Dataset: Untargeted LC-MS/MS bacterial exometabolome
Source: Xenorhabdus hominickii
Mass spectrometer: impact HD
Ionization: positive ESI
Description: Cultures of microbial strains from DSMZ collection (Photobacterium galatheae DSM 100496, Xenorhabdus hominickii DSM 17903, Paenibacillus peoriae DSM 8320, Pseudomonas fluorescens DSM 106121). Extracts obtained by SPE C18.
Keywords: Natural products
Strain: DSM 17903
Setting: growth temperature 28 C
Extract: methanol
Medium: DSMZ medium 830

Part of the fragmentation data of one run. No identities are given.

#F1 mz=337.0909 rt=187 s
peak_mz	rel. int.
70.014	0.211
84.033	0.259
110.029	1.000
120.041	0.140
129.063	0.261
130.047	0.152
147.077	0.326
155.059	0.104
217.108	0.110
244.143	0.349
266.142	0.091
292.968	0.081
313.172	0.125
337.091	0.110

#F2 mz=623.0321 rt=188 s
peak_mz	rel. int.
289.928	0.046
331.939	0.073
351.948	0.063
353.941	0.048
393.961	0.159
413.967	0.126
415.964	0.113
455.980	0.155
475.986	0.199
477.984	0.323
540.003	0.788
541.005	0.083
558.014	0.300
623.032	1.000

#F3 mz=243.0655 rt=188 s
peak_mz	rel. int.
98.930	0.915
116.945	0.688
130.026	0.134
134.959	0.441
145.040	0.206
152.974	0.207
170.041	0.297
172.057	1.000
198.038	0.784
199.042	0.092
200.053	0.085
200.990	0.104
216.051	0.738
243.067	0.525

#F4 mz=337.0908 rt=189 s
peak_mz	rel. int.
70.014	0.273
84.032	0.247
110.029	1.000
111.033	0.089
116.030	0.073
120.040	0.091
129.064	0.212
130.048	0.089
147.078	0.172
217.107	0.104
244.144	0.248
266.140	0.076
292.965	0.094
337.093	0.092

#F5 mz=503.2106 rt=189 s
peak_mz	rel. int.
70.014	0.040
110.029	0.057
116.029	0.042
130.027	0.147
146.024	0.042
183.063	0.170
184.047	0.529
185.050	0.065
188.043	0.142
229.074	1.000
230.077	0.166
231.079	0.048
255.132	0.053
257.073	0.058

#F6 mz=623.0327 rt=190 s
peak_mz	rel. int.
289.925	0.055
331.939	0.096
351.949	0.056
393.961	0.181
413.969	0.116
415.964	0.082
455.982	0.163
457.979	0.045
475.988	0.195
477.984	0.326
540.004	0.863
541.008	0.085
558.014	0.294
623.033	1.000

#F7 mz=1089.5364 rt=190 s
peak_mz	rel. int.
318.114	0.089
337.208	0.088
365.207	0.095
366.210	0.036
512.281	0.029
681.360	0.059
682.343	0.222
683.344	0.076
744.415	0.038
772.406	0.140
773.411	0.071
829.414	0.040
984.491	0.037
1089.539	1.000

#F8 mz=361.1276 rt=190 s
peak_mz	rel. int.
104.990	0.086
163.046	0.129
199.096	0.285
200.067	0.279
213.077	0.169
214.082	0.089
227.095	0.282
228.066	0.097
241.077	0.094
255.092	0.479
273.104	1.000
274.108	0.212
283.090	0.291
301.101	0.417

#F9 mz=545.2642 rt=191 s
peak_mz	rel. int.
70.013	0.168
155.049	0.243
183.120	0.208
212.078	0.149
213.061	0.251
221.053	0.223
252.115	0.122
261.103	0.122
300.103	0.154
317.131	0.262
318.115	1.000
337.211	0.271
365.208	0.200
399.194	0.122

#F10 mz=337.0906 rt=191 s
peak_mz	rel. int.
70.014	0.206
84.033	0.314
98.930	0.064
110.029	1.000
120.040	0.196
129.065	0.263
130.050	0.137
134.959	0.070
147.078	0.215
217.108	0.136
244.144	0.260
266.141	0.075
292.965	0.089
337.094	0.085

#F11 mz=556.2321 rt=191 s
peak_mz	rel. int.
70.013	0.300
116.029	0.602
120.040	0.311
129.063	0.286
136.038	0.562
146.028	0.875
217.109	0.278
230.062	0.309
248.073	0.357
251.102	0.516
263.116	0.280
293.115	1.000
294.118	0.240
321.113	0.371

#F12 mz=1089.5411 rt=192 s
peak_mz	rel. int.
317.128	0.042
318.118	0.059
337.208	0.114
365.207	0.200
428.205	0.055
505.243	0.037
528.276	0.055
681.361	0.158
682.346	0.158
683.349	0.063
744.409	0.078
772.407	0.158
773.409	0.071
1089.543	1.000

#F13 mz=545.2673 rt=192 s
peak_mz	rel. int.
70.014	0.375
155.047	0.267
183.119	0.268
212.078	0.220
213.061	0.451
220.067	0.178
221.056	0.236
233.106	0.216
240.147	0.210
300.105	0.326
317.131	0.569
318.115	1.000
337.209	0.456
365.206	0.329

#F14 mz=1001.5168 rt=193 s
peak_mz	rel. int.
230.090	0.117
261.105	0.047
337.212	0.127
365.207	0.134
428.205	0.033
594.324	0.338
595.325	0.108
741.400	0.049
742.393	0.028
744.406	0.058
772.405	0.179
773.412	0.059
984.493	0.042
1001.518	1.000

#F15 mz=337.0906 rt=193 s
peak_mz	rel. int.
70.013	0.272
84.032	0.235
92.999	0.067
110.029	1.000
120.040	0.090
129.064	0.292
130.049	0.184
147.077	0.184
155.057	0.097
197.947	0.087
244.143	0.229
266.140	0.078
292.966	0.069
337.092	0.094

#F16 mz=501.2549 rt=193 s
peak_mz	rel. int.
70.013	0.368
110.029	0.120
116.030	0.108
120.041	0.102
136.038	0.110
155.049	0.163
183.120	0.170
213.062	0.319
230.090	1.000
231.095	0.147
261.106	0.203
337.210	0.366
365.205	0.132
408.184	0.115

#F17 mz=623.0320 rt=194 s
peak_mz	rel. int.
289.924	0.052
331.939	0.088
351.947	0.059
393.960	0.180
413.969	0.121
415.964	0.110
455.980	0.132
457.980	0.051
475.988	0.186
477.984	0.329
540.003	0.829
541.006	0.083
558.013	0.294
623.033	1.000

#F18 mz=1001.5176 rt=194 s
peak_mz	rel. int.
230.090	0.156
261.102	0.043
337.212	0.082
365.208	0.167
366.210	0.056
428.204	0.039
594.324	0.393
595.324	0.117
741.395	0.049
744.411	0.058
772.409	0.152
773.404	0.055
984.484	0.041
1001.518	1.000

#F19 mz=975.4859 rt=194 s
peak_mz	rel. int.
211.118	0.115
247.134	0.106
275.131	0.142
326.192	0.211
374.171	0.116
509.193	0.362
600.349	0.292
601.350	0.107
622.282	0.287
650.279	0.914
651.283	0.273
860.421	0.412
861.424	0.168
975.487	1.000

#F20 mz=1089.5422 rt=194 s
peak_mz	rel. int.
230.091	0.054
317.132	0.043
318.114	0.062
337.210	0.080
365.207	0.168
428.205	0.047
505.241	0.043
681.356	0.102
682.345	0.172
683.346	0.119
744.414	0.063
772.405	0.145
773.418	0.055
1089.542	1.000

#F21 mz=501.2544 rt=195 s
peak_mz	rel. int.
70.012	0.215
110.029	0.160
116.029	0.196
120.039	0.157
136.038	0.153
155.048	0.316
183.119	0.281
213.063	0.302
230.090	1.000
231.095	0.141
233.104	0.216
245.111	0.214
261.103	0.241
337.210	0.281

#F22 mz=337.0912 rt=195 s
peak_mz	rel. int.
70.014	0.095
84.033	0.185
96.039	0.069
110.029	1.000
120.040	0.134
129.064	0.187
130.048	0.169
147.079	0.257
226.131	0.078
244.142	0.302
248.129	0.067
266.143	0.108
292.971	0.084
337.090	0.097

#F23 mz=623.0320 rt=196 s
peak_mz	rel. int.
289.925	0.044
331.939	0.078
351.948	0.069
393.962	0.150
413.966	0.095
415.964	0.097
455.982	0.135
457.975	0.042
475.986	0.159
477.983	0.314
540.004	0.832
541.007	0.073
558.015	0.287
623.032	1.000

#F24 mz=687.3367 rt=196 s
peak_mz	rel. int.
70.013	0.087
86.049	0.069
116.029	0.057
167.047	0.056
212.077	0.209
213.097	0.220
217.056	0.235
229.131	1.000
230.135	0.144
343.182	0.062
428.206	0.113
440.244	0.193
534.218	0.132
647.301	0.072

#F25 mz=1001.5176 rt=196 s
peak_mz	rel. int.
86.047	0.053
120.039	0.059
229.131	0.067
230.090	0.163
337.211	0.088
341.164	0.063
365.207	0.150
594.323	0.278
595.330	0.144
741.397	0.101
744.410	0.069
772.407	0.139
773.398	0.059
1001.517	1.000

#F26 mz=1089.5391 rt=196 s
peak_mz	rel. int.
86.049	0.093
229.130	0.089
230.091	0.141
337.211	0.139
341.166	0.068
365.204	0.072
428.213	0.070
681.356	0.102
682.342	0.280
683.344	0.107
772.409	0.100
773.411	0.077
829.415	0.066
1089.540	1.000

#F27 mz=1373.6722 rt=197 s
peak_mz	rel. int.
212.077	0.133
229.133	0.318
230.090	0.151
440.244	1.000
441.248	0.214
534.216	0.145
821.340	0.271
822.342	0.124
906.427	0.130
916.416	0.213
934.423	0.983
935.424	0.477
1145.526	0.124
1373.670	0.703

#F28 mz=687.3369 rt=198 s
peak_mz	rel. int.
70.014	0.066
116.029	0.055
183.120	0.086
197.100	0.093
211.118	0.073
212.079	0.080
213.098	1.000
214.102	0.097
217.058	0.044
229.132	0.308
312.176	0.105
428.209	0.047
440.243	0.044
633.858	0.110

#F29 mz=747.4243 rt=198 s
peak_mz	rel. int.
70.014	0.037
116.030	0.051
200.112	0.146
213.099	1.000
214.102	0.143
228.111	0.076
229.132	0.063
230.090	0.034
312.177	0.039
342.154	0.033
527.799	0.034
633.859	0.198
634.362	0.156
634.864	0.068

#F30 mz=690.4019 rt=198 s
peak_mz	rel. int.
70.014	0.057
116.029	0.055
183.120	0.073
197.101	0.058
211.119	0.086
213.098	1.000
214.100	0.084
229.131	0.194
312.178	0.069
428.204	0.070
633.860	0.154
634.364	0.147
634.859	0.045
690.401	0.069

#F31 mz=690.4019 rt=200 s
peak_mz	rel. int.
70.014	0.065
116.030	0.060
183.120	0.101
197.102	0.054
211.118	0.120
213.097	1.000
214.101	0.134
229.132	0.097
312.175	0.062
331.149	0.038
633.861	0.185
634.360	0.162
634.859	0.059
690.403	0.055

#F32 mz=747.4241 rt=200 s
peak_mz	rel. int.
86.048	0.025
116.030	0.033
197.101	0.027
200.111	0.148
213.098	1.000
214.102	0.072
215.108	0.031
228.109	0.054
229.131	0.040
230.090	0.027
478.259	0.022
633.859	0.250
634.361	0.207
634.861	0.053

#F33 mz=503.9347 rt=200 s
peak_mz	rel. int.
70.013	0.328
86.050	0.104
110.030	0.114
116.029	0.117
120.041	0.096
129.063	0.111
141.066	0.167
155.085	0.395
183.084	0.268
183.118	0.117
200.112	1.000
201.101	0.103
228.111	0.101
428.220	0.108

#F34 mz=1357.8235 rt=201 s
peak_mz	rel. int.
213.097	0.105
230.089	0.072
607.377	0.094
638.352	0.109
650.390	0.067
751.438	0.259
752.448	0.096
947.577	0.067
1046.634	0.178
1047.635	0.114
1145.705	1.000
1146.709	0.634
1147.705	0.196
1357.821	0.738

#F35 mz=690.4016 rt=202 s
peak_mz	rel. int.
70.014	0.053
116.030	0.048
183.120	0.071
197.101	0.030
211.120	0.123
213.098	1.000
214.100	0.111
229.128	0.037
244.107	0.063
428.208	0.043
633.857	0.149
634.358	0.116
634.862	0.037
638.351	0.036

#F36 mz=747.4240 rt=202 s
peak_mz	rel. int.
70.013	0.083
197.103	0.043
200.112	0.160
213.097	1.000
214.101	0.096
215.108	0.042
228.111	0.060
230.095	0.041
312.176	0.051
527.803	0.040
528.297	0.043
633.860	0.219
634.362	0.168
634.859	0.055

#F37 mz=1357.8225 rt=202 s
peak_mz	rel. int.
204.059	0.178
213.097	0.132
274.074	0.083
360.180	0.415
361.180	0.104
395.258	0.122
607.388	0.089
751.444	0.219
752.445	0.103
1046.636	0.281
1145.702	1.000
1146.704	0.668
1147.714	0.290
1357.821	0.808

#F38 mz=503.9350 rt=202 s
peak_mz	rel. int.
70.014	0.288
86.048	0.266
110.029	0.209
116.030	0.178
141.065	0.154
155.084	0.238
183.082	0.231
200.112	1.000
201.093	0.189
213.099	0.163
244.141	0.189
428.220	0.127
451.741	0.151
478.265	0.144

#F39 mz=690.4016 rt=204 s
peak_mz	rel. int.
70.014	0.080
86.048	0.040
116.030	0.114
120.041	0.040
183.119	0.091
211.119	0.133
213.098	1.000
214.100	0.117
229.131	0.060
244.107	0.108
428.203	0.075
633.861	0.149
634.357	0.070
634.866	0.050

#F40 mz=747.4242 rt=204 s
peak_mz	rel. int.
70.013	0.053
116.030	0.084
200.113	0.109
213.098	1.000
214.102	0.143
215.111	0.066
228.109	0.069
229.130	0.104
244.106	0.085
263.120	0.053
527.792	0.067
633.856	0.244
634.364	0.152
634.862	0.085

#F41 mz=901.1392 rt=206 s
peak_mz	rel. int.
186.048	0.142
204.059	0.193
213.098	0.350
229.131	0.154
230.089	0.092
263.119	0.213
274.074	0.319
292.088	0.114
360.181	1.000
361.181	0.156
366.128	0.107
453.241	0.084
495.178	0.100
653.364	0.111

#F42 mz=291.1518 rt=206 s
peak_mz	rel. int.
86.049	0.087
105.027	0.114
110.030	0.107
117.018	0.067
120.041	0.069
129.062	0.039
130.027	0.072
132.043	0.795
133.046	0.110
143.085	0.045
144.064	0.052
178.056	1.000
179.061	0.072
235.098	0.038

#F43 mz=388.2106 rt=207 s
peak_mz	rel. int.
110.030	0.156
116.029	0.235
130.025	0.101
132.043	0.594
146.063	0.080
184.046	0.074
188.114	1.000
189.078	0.081
189.119	0.162
231.097	0.093
245.142	0.281
273.141	0.077
275.120	0.737
276.124	0.101

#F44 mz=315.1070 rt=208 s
peak_mz	rel. int.
95.041	0.052
98.930	0.115
104.990	0.440
105.994	0.079
110.029	0.110
134.958	0.061
149.026	1.000
150.028	0.093
156.046	0.056
176.958	0.044
194.972	0.110
253.107	0.052
292.966	0.091
296.099	0.074

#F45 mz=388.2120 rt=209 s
peak_mz	rel. int.
70.013	0.063
105.026	0.184
110.029	0.098
116.030	0.134
129.031	0.078
130.027	0.123
132.043	0.781
173.062	0.069
188.114	1.000
189.119	0.152
245.143	0.286
273.140	0.109
275.119	0.550
276.123	0.098

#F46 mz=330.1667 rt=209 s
peak_mz	rel. int.
86.049	0.147
104.990	0.218
110.028	0.067
132.043	0.052
143.006	0.026
144.046	0.036
149.025	1.000
150.027	0.098
158.051	0.165
171.072	0.058
199.081	0.205
200.084	0.032
217.072	0.181
227.132	0.049

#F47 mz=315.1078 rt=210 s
peak_mz	rel. int.
98.931	0.059
104.990	0.279
105.994	0.046
110.029	0.116
116.945	0.097
133.066	0.032
135.047	0.033
149.025	1.000
150.029	0.084
156.041	0.049
194.970	0.040
212.988	0.039
214.996	0.044
292.970	0.081

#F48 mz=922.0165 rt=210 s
peak_mz	rel. int.
116.031	0.059
183.119	0.046
204.059	0.043
213.097	0.183
215.111	0.044
227.078	0.039
229.129	0.069
230.088	0.087
263.120	0.032
274.074	0.042
326.190	0.034
341.172	0.050
360.184	0.072
922.017	1.000

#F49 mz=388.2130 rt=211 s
peak_mz	rel. int.
105.027	0.192
110.029	0.137
112.043	0.042
116.031	0.204
120.041	0.077
132.043	0.664
148.989	0.102
188.114	1.000
189.077	0.075
189.116	0.134
235.097	0.048
245.142	0.188
275.120	0.436
388.215	0.052

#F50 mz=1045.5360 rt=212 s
peak_mz	rel. int.
126.016	0.142
186.049	0.137
204.062	0.195
213.096	0.126
230.091	0.167
274.074	1.000
292.083	0.407
326.191	0.134
344.168	0.685
345.164	0.179
360.181	0.422
583.330	0.181
926.511	0.369
927.508	0.160

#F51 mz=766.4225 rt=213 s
peak_mz	rel. int.
197.100	0.107
229.133	0.069
263.119	0.395
296.177	0.075
360.181	1.000
361.182	0.326
362.188	0.062
396.679	0.068
409.238	0.052
453.208	0.134
454.206	0.041
459.245	0.043
620.345	0.045
638.352	0.047

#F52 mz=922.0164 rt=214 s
peak_mz	rel. int.
126.014	0.045
197.099	0.040
213.101	0.174
215.114	0.050
229.129	0.059
230.093	0.057
244.108	0.094
263.118	0.175
308.184	0.041
326.196	0.041
360.181	0.670
361.184	0.147
507.262	0.047
922.017	1.000

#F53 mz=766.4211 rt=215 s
peak_mz	rel. int.
70.014	0.051
197.101	0.049
213.100	0.063
229.133	0.055
263.118	0.274
264.121	0.063
296.181	0.074
340.150	0.057
360.179	1.000
361.184	0.234
362.185	0.068
395.252	0.071
396.673	0.048
453.205	0.097

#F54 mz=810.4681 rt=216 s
peak_mz	rel. int.
195.082	0.028
200.111	0.036
229.130	0.020
230.089	0.017
263.119	0.285
264.124	0.047
308.181	0.017
360.180	1.000
361.183	0.206
362.185	0.033
459.256	0.021
537.299	0.017
638.352	0.042
639.355	0.016

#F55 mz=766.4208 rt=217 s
peak_mz	rel. int.
72.030	0.107
169.102	0.122
211.119	0.071
226.096	0.075
229.132	0.071
263.117	0.364
264.120	0.086
340.147	0.054
360.179	1.000
361.185	0.142
396.677	0.061
453.203	0.074
528.263	0.055
707.399	0.066

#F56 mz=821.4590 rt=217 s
peak_mz	rel. int.
86.049	0.026
195.083	0.032
200.113	0.067
228.109	0.031
263.119	0.195
264.125	0.032
360.180	1.000
361.183	0.225
362.184	0.028
527.799	0.029
707.395	0.241
707.895	0.187
708.399	0.128
708.891	0.030

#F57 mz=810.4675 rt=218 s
peak_mz	rel. int.
70.013	0.022
195.085	0.019
197.105	0.014
200.112	0.017
263.119	0.184
264.125	0.024
308.179	0.023
360.179	1.000
361.182	0.232
362.184	0.030
409.236	0.015
459.256	0.037
537.298	0.014
638.351	0.036

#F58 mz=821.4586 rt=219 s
peak_mz	rel. int.
195.087	0.035
200.113	0.087
228.111	0.032
230.092	0.040
263.119	0.135
308.178	0.039
360.180	1.000
361.184	0.240
459.252	0.045
638.348	0.039
707.393	0.326
707.898	0.209
708.402	0.117
708.898	0.034

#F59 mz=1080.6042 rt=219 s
peak_mz	rel. int.
197.101	0.060
212.080	0.029
244.108	0.031
263.119	0.107
326.196	0.031
360.179	1.000
361.184	0.161
362.182	0.065
427.244	0.032
459.255	0.058
527.279	0.029
656.317	0.030
768.397	0.087
1032.613	0.077

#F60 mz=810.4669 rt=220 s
peak_mz	rel. int.
70.014	0.017
72.030	0.022
86.048	0.016
126.014	0.025
195.087	0.022
200.110	0.028
228.112	0.020
263.119	0.197
264.124	0.035
308.181	0.020
360.180	1.000
361.183	0.210
362.187	0.021
638.351	0.045

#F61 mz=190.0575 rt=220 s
peak_mz	rel. int.
103.012	0.091
117.027	0.125
130.027	1.000
143.038	0.083
144.045	0.604
145.047	0.064
154.032	0.045
155.024	0.044

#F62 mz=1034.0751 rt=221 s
peak_mz	rel. int.
226.098	0.042
229.128	0.062
263.119	0.084
326.193	0.460
327.193	0.127
340.146	0.076
360.180	1.000
361.183	0.259
362.186	0.058
453.239	0.060
454.230	0.053
459.257	0.096
540.273	0.041
653.361	0.095

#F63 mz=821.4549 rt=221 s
peak_mz	rel. int.
70.013	0.049
195.085	0.063
200.112	0.040
228.107	0.049
229.122	0.044
230.085	0.038
263.120	0.164
360.180	1.000
361.184	0.212
459.253	0.046
707.396	0.130
707.898	0.142
708.405	0.114
821.449	0.049

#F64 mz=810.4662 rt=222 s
peak_mz	rel. int.
72.028	0.051
86.049	0.067
116.031	0.049
197.102	0.042
201.096	0.047
229.096	0.043
229.130	0.077
244.114	0.069
263.120	0.262
360.180	1.000
361.184	0.257
496.257	0.049
638.345	0.041
785.929	0.045

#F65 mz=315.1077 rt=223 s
peak_mz	rel. int.
84.032	0.033
98.929	0.072
104.991	0.233
110.028	0.086
116.946	0.056
134.960	0.052
149.025	1.000
150.026	0.142
151.029	0.048
167.122	0.036
185.045	0.031
194.969	0.060
235.095	0.041
274.954	0.037

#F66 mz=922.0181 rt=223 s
peak_mz	rel. int.
183.120	0.046
211.121	0.028
227.091	0.031
245.088	0.032
263.117	0.037
344.164	0.049
360.179	0.254
361.172	0.037
453.231	0.029
471.221	0.035
638.360	0.052
677.992	0.044
679.885	0.037
922.017	1.000

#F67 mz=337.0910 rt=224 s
peak_mz	rel. int.
70.013	0.119
84.031	0.154
98.931	0.092
102.012	0.108
110.029	1.000
116.945	0.095
129.063	0.184
130.046	0.165
131.053	0.115
244.142	0.303
248.128	0.127
292.969	0.103
313.175	0.110
337.092	0.236

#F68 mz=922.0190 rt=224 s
peak_mz	rel. int.
70.013	0.048
101.026	0.027
116.028	0.031
217.092	0.038
229.133	0.047
245.094	0.029
263.119	0.040
341.160	0.037
342.103	0.028
344.166	0.042
360.179	0.142
361.179	0.036
591.302	0.036
922.016	1.000

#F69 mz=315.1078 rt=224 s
peak_mz	rel. int.
84.033	0.047
98.931	0.092
104.991	0.460
109.060	0.050
110.028	0.070
116.947	0.059
134.958	0.035
149.025	1.000
150.028	0.060
156.043	0.036
161.096	0.046
194.972	0.111
212.985	0.033
292.969	0.135

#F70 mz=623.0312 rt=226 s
peak_mz	rel. int.
289.926	0.051
331.940	0.084
351.946	0.086
393.960	0.176
413.969	0.111
415.965	0.120
455.980	0.172
457.978	0.059
475.988	0.197
477.984	0.345
540.004	0.884
541.005	0.089
558.014	0.281
623.032	1.000

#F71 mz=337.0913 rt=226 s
peak_mz	rel. int.
70.013	0.123
84.032	0.186
92.998	0.079
98.930	0.089
110.029	1.000
111.033	0.087
120.042	0.146
129.062	0.103
147.082	0.093
193.072	0.088
244.144	0.206
266.138	0.078
292.970	0.136
337.092	0.395

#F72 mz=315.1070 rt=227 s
peak_mz	rel. int.
84.033	0.055
98.932	0.115
104.990	0.459
110.030	0.054
116.944	0.093
134.960	0.074
137.095	0.066
149.025	1.000
194.973	0.047
212.979	0.043
252.949	0.036
255.096	0.040
275.100	0.033
292.971	0.056

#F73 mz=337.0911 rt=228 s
peak_mz	rel. int.
70.013	0.280
84.033	0.127
110.030	1.000
116.947	0.070
120.039	0.104
147.078	0.208
155.059	0.069
215.956	0.070
225.069	0.147
226.129	0.069
244.143	0.225
292.968	0.127
335.207	0.072
337.091	0.339

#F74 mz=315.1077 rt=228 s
peak_mz	rel. int.
81.019	0.056
98.932	0.104
104.990	0.342
105.994	0.081
110.030	0.054
116.944	0.052
134.959	0.142
149.025	1.000
150.024	0.074
152.971	0.057
175.002	0.063
194.971	0.078
274.957	0.056
292.968	0.048

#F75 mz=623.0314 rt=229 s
peak_mz	rel. int.
289.926	0.041
331.940	0.076
351.947	0.047
393.960	0.165
413.968	0.103
415.963	0.088
455.980	0.125
457.978	0.041
475.988	0.187
477.984	0.343
540.003	0.811
541.005	0.108
558.013	0.275
623.032	1.000

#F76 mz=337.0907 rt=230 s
peak_mz	rel. int.
70.014	0.223
84.031	0.188
98.930	0.141
110.029	1.000
120.039	0.209
129.064	0.231
130.048	0.235
134.959	0.105
244.145	0.370
256.943	0.105
266.141	0.094
292.969	0.188
313.171	0.100
337.088	0.504

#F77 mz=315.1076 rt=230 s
peak_mz	rel. int.
98.931	0.079
104.990	0.376
105.994	0.055
110.027	0.054
116.945	0.070
117.960	0.043
129.063	0.081
149.025	1.000
150.030	0.151
152.976	0.042
176.959	0.060
234.935	0.046
252.951	0.049
292.970	0.082

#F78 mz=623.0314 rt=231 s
peak_mz	rel. int.
289.926	0.052
331.938	0.076
351.947	0.052
393.959	0.153
413.966	0.086
415.963	0.091
455.980	0.151
457.976	0.040
475.988	0.145
477.982	0.296
540.003	0.774
541.007	0.083
558.015	0.293
623.032	1.000

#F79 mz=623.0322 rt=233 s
peak_mz	rel. int.
289.926	0.058
331.939	0.093
351.947	0.055
393.959	0.166
413.968	0.107
415.963	0.110
455.980	0.140
457.976	0.045
475.987	0.184
477.984	0.314
540.003	0.850
541.007	0.113
558.015	0.282
623.032	1.000

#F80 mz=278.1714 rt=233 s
peak_mz	rel. int.
91.008	0.328
105.027	0.591
117.029	0.608
129.032	0.247
155.052	0.391
178.047	0.269
179.056	0.337
191.058	0.910
203.059	0.254
204.067	0.265
205.075	0.427
218.085	0.680
233.110	1.000
278.171	0.472

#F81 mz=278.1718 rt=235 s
peak_mz	rel. int.
91.008	0.492
105.027	0.601
117.029	0.673
155.052	0.424
178.047	0.271
179.055	0.424
191.057	1.000
192.063	0.278
203.058	0.311
204.066	0.332
205.075	0.544
218.084	0.706
233.109	0.865
278.171	0.391

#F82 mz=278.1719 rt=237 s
peak_mz	rel. int.
91.008	0.430
105.027	0.611
117.029	0.689
155.052	0.348
178.048	0.275
179.055	0.329
191.057	1.000
192.064	0.275
203.059	0.262
204.066	0.282
205.074	0.509
218.084	0.627
233.109	0.730
278.171	0.291

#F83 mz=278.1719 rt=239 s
peak_mz	rel. int.
91.008	0.497
105.027	0.646
117.029	0.705
129.031	0.247
155.052	0.449
178.048	0.344
179.055	0.414
191.057	1.000
203.058	0.335
204.068	0.297
205.075	0.501
218.084	0.686
233.110	0.806
278.172	0.432

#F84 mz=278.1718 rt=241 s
peak_mz	rel. int.
91.008	0.443
105.026	0.497
117.029	0.683
129.032	0.293
155.052	0.425
178.048	0.361
179.055	0.419
191.057	1.000
203.059	0.386
204.066	0.327
205.075	0.573
218.084	0.659
233.110	0.819
278.172	0.400

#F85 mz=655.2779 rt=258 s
peak_mz	rel. int.
107.927	0.019
110.027	0.017
129.063	0.024
244.080	0.020
244.110	0.038
337.095	0.099
337.214	0.017
338.097	0.050
339.100	0.024
365.179	0.019
596.269	0.025
655.279	1.000

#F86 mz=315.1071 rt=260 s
peak_mz	rel. int.
98.935	0.049
104.991	0.359
105.995	0.060
110.031	0.131
116.947	0.058
134.957	0.044
135.081	0.060
149.025	1.000
150.030	0.052
153.023	0.068
193.080	0.052
209.090	0.068
211.100	0.053
292.966	0.050

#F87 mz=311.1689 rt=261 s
peak_mz	rel. int.
97.017	0.029
98.930	0.034
111.002	0.104
149.026	0.029
149.060	0.034
153.021	0.122
154.024	0.030
163.006	0.030
163.077	0.038
181.090	0.052
191.076	0.175
209.091	1.000
210.093	0.098
237.090	0.135

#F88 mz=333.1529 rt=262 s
peak_mz	rel. int.
101.908	0.032
104.990	0.337
105.026	0.037
105.995	0.046
109.030	0.036
134.960	0.044
149.025	1.000
150.029	0.089
174.101	0.032
194.980	0.043
256.946	0.034
276.142	0.031
331.195	0.095
333.154	0.184

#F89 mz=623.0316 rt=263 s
peak_mz	rel. int.
289.926	0.059
331.940	0.078
351.947	0.060
393.960	0.141
413.967	0.089
415.963	0.102
455.980	0.138
457.979	0.043
475.988	0.174
477.983	0.316
540.003	0.795
541.004	0.070
558.014	0.279
623.032	1.000

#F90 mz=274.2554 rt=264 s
peak_mz	rel. int.
84.035	0.061
88.028	0.057
98.932	0.123
102.045	0.044
106.045	0.080
134.965	0.071
230.227	0.049
256.241	0.154
274.254	1.000

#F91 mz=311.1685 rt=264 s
peak_mz	rel. int.
104.989	0.056
149.025	0.174
153.021	0.390
191.077	0.117
200.015	0.058
207.073	0.053
209.091	1.000
210.092	0.105
237.091	0.121
